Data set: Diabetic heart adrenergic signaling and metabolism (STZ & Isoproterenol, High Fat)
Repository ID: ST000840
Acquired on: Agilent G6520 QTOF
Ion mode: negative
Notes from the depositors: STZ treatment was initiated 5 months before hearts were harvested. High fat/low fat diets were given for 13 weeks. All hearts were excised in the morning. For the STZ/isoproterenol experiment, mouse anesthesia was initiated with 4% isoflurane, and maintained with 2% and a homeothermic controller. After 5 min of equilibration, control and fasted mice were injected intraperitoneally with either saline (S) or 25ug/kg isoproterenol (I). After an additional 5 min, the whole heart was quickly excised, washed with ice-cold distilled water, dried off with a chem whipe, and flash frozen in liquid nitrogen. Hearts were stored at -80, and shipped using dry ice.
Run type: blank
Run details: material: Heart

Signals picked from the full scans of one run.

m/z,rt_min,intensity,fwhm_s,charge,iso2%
294.892,23.51,9.7e2,13,-,-
332.860,23.52,7.4e2,24,-,-
176.896,23.52,6.8e2,8,-,-
365.891,23.52,6.5e2,87,-,-
276.934,23.54,8.4e2,27,-,-
314.906,23.56,1.1e3,33,-,-
380.903,23.57,1.0e3,21,-,-
283.266,23.57,8.4e2,13,-,-
489.276,23.57,6.0e2,40,-,-
273.883,23.59,7.4e2,25,-,-
120.040,23.59,6.4e2,8,-,-
325.022,23.59,6.3e2,8,-,-
982.253,23.59,5.9e2,9,-,-
275.882,23.61,6.4e2,8,-,-
332.855,23.61,5.9e2,10,-,-
332.911,23.64,7.4e2,10,-,-
449.289,23.66,6.0e2,28,-,-
141.016,23.66,5.5e2,6,-,-
260.920,23.67,1.3e3,74,-,-
233.045,23.67,8.3e2,8,-,-
314.907,23.69,1.2e3,73,-,-
197.958,23.71,6.8e2,16,-,-
475.843,23.71,6.1e2,42,-,-
235.925,23.72,6.2e2,46,-,-
188.940,23.72,5.6e2,44,-,-
59.015,23.74,7.7e2,13,-,-
137.937,23.74,5.4e2,58,-,-
197.960,23.77,6.3e2,9,-,-
177.038,23.77,5.6e2,12,-,-
176.925,23.79,9.1e2,9,-,-
275.106,23.81,5.8e2,21,-,-
215.912,23.82,5.4e2,12,-,-
534.809,23.84,9.9e2,48,-,-
967.001,23.84,6.6e2,99,-,-
345.001,23.84,5.6e2,17,-,-
370.866,23.86,9.1e2,9,-,-
461.272,23.86,8.8e2,39,-,-
456.834,23.86,8.6e2,37,-,-
379.914,23.86,5.9e2,11,-,-
276.935,23.87,7.2e2,12,-,-
216.917,23.87,6.1e2,12,-,-
273.883,23.89,7.6e2,12,-,-
1040.032,23.92,7.3e2,8,-,-
350.860,23.94,1.1e3,201,-,-
138.938,23.94,7.9e2,25,-,-
332.861,23.94,5.9e2,12,-,-
1009.999,23.94,5.3e2,8,-,-
316.882,23.96,7.3e2,24,-,-
268.902,23.97,9.3e2,94,-,-
297.827,23.97,6.1e2,8,-,-
503.285,23.97,5.5e2,10,-,-
176.048,24.00,6.3e2,10,-,-
283.264,24.02,1.1e3,40,-,-
300.003,24.02,6.0e2,11,-,-
426.024,24.04,6.5e2,11,-,-
276.931,24.05,1.0e3,30,-,-
197.956,24.05,6.9e2,30,-,-
380.901,24.07,8.7e2,9,-,-
209.934,24.07,6.2e2,4,-,-
270.896,24.07,5.9e2,11,-,-
141.017,24.07,5.7e2,20,-,-
290.903,24.09,7.2e2,22,-,-
711.939,24.09,7.2e2,48,-,-
275.108,24.09,5.5e2,23,-,-
370.870,24.12,1.2e3,88,-,-
487.279,24.12,6.1e2,49,-,-
482.960,24.12,5.4e2,17,-,-
475.844,24.14,6.1e2,12,-,-
120.040,24.14,6.0e2,32,-,-
316.887,24.15,6.8e2,6,-,-
209.936,24.15,6.0e2,17,-,-
98.953,24.15,5.6e2,39,-,-
311.907,24.17,1.3e3,143,-,-
255.231,24.17,8.8e2,8,-,-
264.008,24.17,5.4e2,21,-,-
289.908,24.19,7.9e2,17,-,-
291.092,24.19,6.5e2,18,-,-
475.835,24.19,6.2e2,7,-,-
370.865,24.20,9.1e2,9,-,-
412.826,24.20,9.1e2,115,-,-
176.047,24.20,7.6e2,9,-,-
442.870,24.20,6.8e2,69,-,-
475.841,24.24,7.3e2,24,-,-
404.973,24.25,5.5e2,11,-,-
395.869,24.27,1.1e3,192,-,-
116.929,24.27,8.5e2,53,-,-
174.060,24.27,7.0e2,27,-,-
332.913,24.27,6.5e2,9,-,-
691.976,24.27,5.8e2,54,-,-
366.889,24.34,1.2e3,17,-,-
216.921,24.34,5.5e2,7,-,-
276.936,24.35,8.5e2,10,-,-
500.837,24.35,6.2e2,17,-,-
209.933,24.37,5.8e2,10,-,-
578.817,24.39,7.1e2,117,-,-
134.897,24.39,6.0e2,9,-,-
247.045,24.42,6.2e2,13,-,-
318.886,24.44,1.1e3,94,-,-
188.940,24.45,6.1e2,46,-,-
366.887,24.47,1.1e3,10,-,-
276.932,24.47,7.8e2,7,-,-
518.849,24.47,7.3e2,97,-,-
138.942,24.47,7.0e2,9,-,-
370.870,24.49,1.2e3,107,-,-
235.924,24.50,6.0e2,8,-,-
1015.993,24.50,5.9e2,26,-,-
216.920,24.50,5.4e2,11,-,-
197.959,24.54,7.5e2,51,-,-
290.905,24.54,7.3e2,29,-,-
311.909,24.55,8.9e2,12,-,-
358.880,24.55,7.2e2,22,-,-
487.282,24.55,6.4e2,55,-,-
442.869,24.59,7.8e2,18,-,-
332.917,24.62,6.4e2,9,-,-
442.867,24.63,6.2e2,27,-,-
247.047,24.67,6.4e2,10,-,-
330.859,24.67,5.8e2,6,-,-
191.020,24.68,9.6e2,32,-,-
1010.007,24.68,7.0e2,124,-,-
877.947,24.68,5.4e2,48,-,-
366.891,24.70,1.0e3,20,-,-
188.937,24.70,5.8e2,8,-,-
294.889,24.73,1.1e3,48,-,-
313.909,24.73,7.8e2,23,-,-
152.939,24.73,6.0e2,63,-,-
216.914,24.73,5.6e2,12,-,-
345.004,24.75,8.3e2,11,-,-
254.958,24.75,6.9e2,27,-,-
358.884,24.77,8.4e2,14,-,-
120.038,24.77,6.5e2,28,-,-
235.922,24.77,5.4e2,16,-,-
209.933,24.78,6.7e2,13,-,-
316.888,24.78,6.6e2,9,-,-
967.005,24.78,6.2e2,41,-,-
380.901,24.82,1.1e3,14,-,-
311.910,24.82,1.0e3,6,-,-
332.860,24.82,6.3e2,5,-,-
316.881,24.87,9.2e2,47,-,-
959.970,24.87,7.4e2,14,-,-
290.903,24.87,6.8e2,12,-,-
174.060,24.87,6.7e2,10,-,-
330.913,24.88,8.9e2,6,-,-
412.829,24.88,7.6e2,29,-,-
216.916,24.88,5.5e2,95,-,-
138.940,24.90,9.2e2,81,-,-
275.106,24.90,8.3e2,16,-,-
176.925,24.92,8.9e2,24,-,-
1015.991,24.92,5.5e2,42,-,-
293.892,24.93,1.1e3,24,-,-
268.902,24.93,1.1e3,32,-,-
188.941,24.93,6.0e2,16,-,-
449.292,24.93,5.7e2,18,-,-
137.937,24.95,7.3e2,71,-,-
273.884,24.95,6.3e2,12,-,-
358.880,24.97,8.3e2,37,-,-
302.927,24.97,5.8e2,13,-,-
613.898,24.97,5.7e2,49,-,-
456.832,24.98,1.0e3,126,-,-
330.916,24.98,9.1e2,6,-,-
268.901,25.02,1.2e3,11,-,-
366.892,25.03,8.3e2,7,-,-
120.037,25.03,7.7e2,11,-,-
433.294,25.03,7.0e2,15,-,-
134.894,25.05,6.4e2,42,-,-
365.891,25.05,5.7e2,29,-,-
745.921,25.08,5.3e2,39,-,-
366.887,25.10,1.3e3,32,-,-
188.938,25.10,6.3e2,5,-,-
430.832,25.10,5.6e2,6,-,-
311.911,25.12,1.0e3,6,-,-
273.882,25.12,6.4e2,15,-,-
476.839,25.12,6.0e2,18,-,-
316.882,25.13,8.7e2,20,-,-
254.960,25.13,6.3e2,18,-,-
176.980,25.13,5.4e2,4,-,-
283.265,25.15,9.3e2,85,-,-
439.876,25.18,7.1e2,49,-,-
518.849,25.18,7.0e2,17,-,-
487.286,25.18,5.9e2,16,-,-
500.840,25.20,7.1e2,50,-,-
311.906,25.22,1.0e3,28,-,-
233.046,25.22,9.5e2,9,-,-
412.824,25.25,7.4e2,24,-,-
294.891,25.27,1.1e3,52,-,-
98.953,25.27,5.9e2,30,-,-
345.003,25.27,5.8e2,7,-,-
959.977,25.28,6.3e2,38,-,-
280.904,25.30,7.7e2,16,-,-
176.926,25.30,7.6e2,7,-,-
247.044,25.30,6.5e2,22,-,-
442.864,25.30,5.7e2,8,-,-
275.108,25.30,5.5e2,7,-,-
176.046,25.35,1.2e3,54,-,-
332.859,25.35,6.8e2,20,-,-
273.885,25.35,6.1e2,5,-,-
461.276,25.35,5.9e2,7,-,-
314.903,25.38,1.2e3,9,-,-
440.869,25.41,9.4e2,6,-,-
208.071,25.41,6.2e2,6,-,-
311.909,25.50,1.1e3,24,-,-
